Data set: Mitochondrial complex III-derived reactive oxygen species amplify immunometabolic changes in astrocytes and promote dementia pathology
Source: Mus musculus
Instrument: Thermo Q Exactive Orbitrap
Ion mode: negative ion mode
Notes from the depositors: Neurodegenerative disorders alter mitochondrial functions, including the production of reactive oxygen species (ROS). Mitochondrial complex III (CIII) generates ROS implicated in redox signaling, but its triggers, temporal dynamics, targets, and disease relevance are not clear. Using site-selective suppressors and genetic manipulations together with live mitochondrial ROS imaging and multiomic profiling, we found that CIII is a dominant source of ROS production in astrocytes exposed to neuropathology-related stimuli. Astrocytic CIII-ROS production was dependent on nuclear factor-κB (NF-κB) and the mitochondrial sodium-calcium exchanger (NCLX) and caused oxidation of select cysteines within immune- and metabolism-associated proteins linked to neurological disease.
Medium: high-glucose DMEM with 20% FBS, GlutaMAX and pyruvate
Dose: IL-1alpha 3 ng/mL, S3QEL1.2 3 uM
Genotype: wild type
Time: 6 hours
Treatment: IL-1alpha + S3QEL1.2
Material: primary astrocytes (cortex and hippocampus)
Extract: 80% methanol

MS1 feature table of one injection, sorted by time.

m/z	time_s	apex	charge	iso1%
202.026	719	1.4e5	-	-
260.088	719	1.1e5	-	-
274.141	719	8.8e4	-	-
123.056	719	8.8e4	-	-
555.154	719	8.2e4	-	-
242.985	719	7.7e4	-	-
248.023	719	7.6e4	-	-
475.026	719	6.5e4	-	-
447.138	719	6.2e4	-	-
445.082	719	5.7e4	-	-
321.067	719	5.7e4	-	-
375.080	719	5.2e4	-	-
365.002	719	4.9e4	-	-
245.077	719	4.7e4	-	-
239.175	719	4.7e4	-	-
114.936	719	3.6e4	-	-
242.085	719	3.4e4	-	-
361.007	720	3.9e5	1	19
265.083	720	3.0e5	-	-
478.090	720	2.1e5	-	-
266.088	720	2.0e5	-	-
221.024	720	1.8e5	-	-
162.023	720	1.7e5	-	-
217.989	720	1.3e5	-	-
154.015	720	1.0e5	-	-
230.973	720	6.4e4	-	-
318.059	720	6.2e4	-	-
228.028	720	5.7e4	-	-
514.048	720	5.0e4	-	-
182.013	720	4.2e4	-	-
130.039	720	3.9e4	-	-
95.976	721	4.6e5	-	-
212.962	721	4.5e5	-	-
326.961	721	2.9e5	-	-
412.075	721	2.6e5	-	-
240.063	721	2.3e5	-	-
171.041	721	2.2e5	-	-
270.932	721	2.0e5	-	-
359.055	721	1.5e5	-	-
360.011	721	1.2e5	-	-
